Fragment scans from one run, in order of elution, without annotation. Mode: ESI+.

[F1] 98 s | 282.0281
282.028  100.0
264.019  98.7
138.886  11.3
52.981  8.0

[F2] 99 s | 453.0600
264.017  100.0
282.028  94.2
453.062  32.5
238.039  11.0
447.203  5.7
184.036  5.5
76.890  5.3
265.023  4.8
270.315  4.8

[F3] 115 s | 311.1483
311.147  100.0
146.027  62.5
197.089  25.0
100.021  14.2
147.030  7.4
198.094  6.2
101.025  3.3
105.000  3.0
262.049  3.0
84.063  2.8
86.096  2.8

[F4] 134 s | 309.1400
120.081  100.0
162.076  44.0
177.055  25.7
144.066  23.6
309.136  16.9
84.081  10.3
145.028  10.3
130.086  5.1
84.045  4.8
102.055  4.5
150.103  4.5
133.032  4.0
292.063  3.5
72.081  3.5
70.065  2.4
86.096  2.1
291.131  2.1
131.048  1.9

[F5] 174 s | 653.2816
311.139  100.0
452.218  85.3
164.071  67.9
337.118  30.5
312.145  25.2
166.086  24.8
313.153  21.6
140.071  17.0
287.139  14.9
339.134  14.1
148.076  11.5
338.125  11.0
297.122  7.3
453.222  6.6
174.055  6.6
309.124  5.6
136.076  4.5
478.196  3.9
401.135  3.9
310.130  3.8
293.127  3.7
357.145  3.6

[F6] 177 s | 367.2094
253.152  100.0
367.208  88.6
254.155  36.5
154.084  32.8
140.068  7.5
150.053  7.4
207.112  7.3
86.097  5.8
253.179  3.2
120.081  3.2
108.078  2.7
84.081  2.7
208.115  2.5
70.065  2.4
110.071  2.3
155.087  2.2
156.077  2.2
72.081  2.1
284.043  1.8
353.392  1.5
308.238  1.4
135.919  1.4

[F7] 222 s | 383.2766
383.278  100.0
301.155  47.2
291.076  3.9
302.158  3.6
247.087  3.1
282.103  2.9
365.191  2.9
371.089  2.4
70.066  2.3

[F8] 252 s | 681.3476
192.102  100.0
266.102  53.9
303.169  33.4
220.097  28.1
301.155  27.8
194.118  24.9
166.086  24.3
204.102  18.7
343.164  13.4
264.087  13.1
317.185  12.1
327.171  9.3
389.171  9.0
291.170  5.5
126.091  4.8
193.106  4.2
344.173  4.0
391.184  4.0
176.108  3.9
124.075  3.9
178.086  3.6
218.081  3.5

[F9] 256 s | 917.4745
527.198  100.0
429.230  38.1
411.220  33.5
447.241  31.6
355.263  31.0
373.273  23.1
356.268  21.6
509.189  12.2
91.912  10.6
374.278  9.5
846.237  8.6
491.178  8.2
858.681  8.0
393.213  7.5
559.690  7.1
103.881  7.0
184.093  6.5
212.779  6.4
548.062  6.2
501.465  6.1
191.195  5.7
103.936  5.4

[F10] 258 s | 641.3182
180.102  100.0
303.169  36.1
308.113  13.0
124.076  10.7
301.154  8.6
425.521  8.4
148.076  8.0
485.925  8.0
606.574  7.8
398.208  7.6
167.070  7.5
568.380  7.2
382.186  7.0
293.148  6.8
232.896  6.8
85.082  6.5
50.923  4.5

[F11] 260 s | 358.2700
358.275  100.0
93.070  11.9
95.085  10.2
148.121  9.9
214.169  9.9
105.071  9.4
67.055  9.3
86.096  9.1
121.101  9.0
341.286  8.7
107.085  8.5
72.081  8.1
91.054  7.8
150.862  7.7
110.105  7.1
124.147  6.9
133.101  6.8
91.912  6.6

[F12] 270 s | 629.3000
202.084  100.0
313.152  96.0
327.131  68.9
325.149  47.8
381.142  30.4
314.155  8.2
552.971  8.1
559.123  7.3
492.405  7.1
295.139  6.9
158.980  5.9

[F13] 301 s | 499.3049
121.101  100.0
173.133  79.0
159.117  69.3
191.143  60.9
145.101  52.8
95.085  52.6
133.101  50.1
187.148  45.5
119.086  45.3
161.132  44.6
175.148  38.3
147.117  36.4
217.160  34.4
219.138  33.7
81.070  33.1
435.288  32.8
463.284  31.1
453.301  29.4
107.086  29.4
105.070  28.5
203.143  27.0
481.294  25.9

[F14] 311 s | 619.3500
315.168  100.0
202.084  93.1
230.042  29.4
148.073  21.7
327.167  16.7
313.155  3.4
458.071  2.9
143.937  2.7
86.940  2.7
118.949  2.6

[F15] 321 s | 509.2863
509.289  100.0
243.030  4.2
397.890  4.2
108.893  3.9

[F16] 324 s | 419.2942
419.292  100.0
187.148  64.3
185.132  39.9
119.085  39.4
173.133  37.4
145.101  36.4
199.148  32.0
161.132  21.4
201.164  14.2
107.086  13.3
95.086  13.1
159.118  13.1
109.101  12.6
157.101  12.6
183.117  11.6
227.179  11.1
233.154  9.8
163.149  9.6
401.281  8.7
121.101  8.5
169.101  8.4
171.117  8.4

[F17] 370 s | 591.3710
277.089  100.0
591.371  70.9
499.323  22.8
277.118  8.4
91.911  6.6
462.339  5.5
115.036  5.3
87.016  4.1

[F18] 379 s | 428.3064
428.307  100.0
115.036  45.9
165.092  7.4
163.920  4.9
113.098  4.8
85.970  4.6
75.987  4.4
116.040  4.2
62.064  3.9
53.900  3.5

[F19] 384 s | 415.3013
415.303  100.0
115.036  18.2
95.086  8.3
85.884  7.2
195.142  7.1

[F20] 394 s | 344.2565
344.261  100.0
91.912  8.0
97.858  6.9
107.085  6.1
113.025  6.1
71.086  5.9

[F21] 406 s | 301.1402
273.160  100.0
215.817  27.5

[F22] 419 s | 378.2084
337.182  100.0
355.194  48.7
335.166  36.0
348.708  6.5
331.137  6.0
262.953  5.5
94.986  4.5

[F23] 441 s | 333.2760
333.276  100.0
138.062  3.5
141.928  3.2
112.877  3.2
120.016  2.8
100.898  2.8
61.917  2.6

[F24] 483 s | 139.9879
116.972  100.0
74.097  22.3
57.935  16.8
98.961  10.5
139.988  3.1
114.089  1.1

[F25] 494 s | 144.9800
121.966  100.0
62.929  20.0
103.956  14.6
144.982  3.2

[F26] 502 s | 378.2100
337.182  100.0
355.193  72.6
335.167  17.7
353.178  9.6

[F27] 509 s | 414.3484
151.076  100.0
414.350  53.8
191.107  27.2
150.068  22.4
152.081  11.1
205.122  4.4
177.092  4.0
122.073  3.7
128.948  2.9
58.018  2.0

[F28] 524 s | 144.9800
121.966  100.0
62.929  20.2
103.956  14.2
144.982  3.3
80.940  1.0

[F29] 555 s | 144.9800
121.966  100.0
62.929  19.0
103.956  13.6
144.982  3.6

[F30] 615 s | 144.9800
121.966  100.0
62.930  20.3
103.956  13.8
120.965  8.8
114.013  2.2
138.132  1.8

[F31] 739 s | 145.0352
122.019  100.0
121.966  47.8
84.960  10.4
62.930  9.6
97.008  8.8
103.955  7.8
140.030  1.6
104.009  1.5
126.956  1.3
99.044  1.1
123.023  1.1

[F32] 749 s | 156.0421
156.042  100.0
113.964  39.6
72.937  38.2
131.974  19.7
74.097  19.0
90.948  11.1
102.948  8.9
130.063  8.1
115.964  7.5
114.966  6.8
132.959  5.6
142.967  5.5
74.938  4.7
109.928  4.7
81.019  4.4
58.933  4.1
50.949  3.8

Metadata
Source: Mus musculus
MS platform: Q Exactive
Time: day 48
Latitude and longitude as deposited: 40.10 N, 107.25 W
Strain: C57BL/6N
Material: feces
Treatment: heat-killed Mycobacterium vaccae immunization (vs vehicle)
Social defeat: SD
Method: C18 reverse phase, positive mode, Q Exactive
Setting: chronic disruption of rhythms
Data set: ONR Primary - Stool
Keywords: GNPS, stool, sleep, metabolomics
Accession: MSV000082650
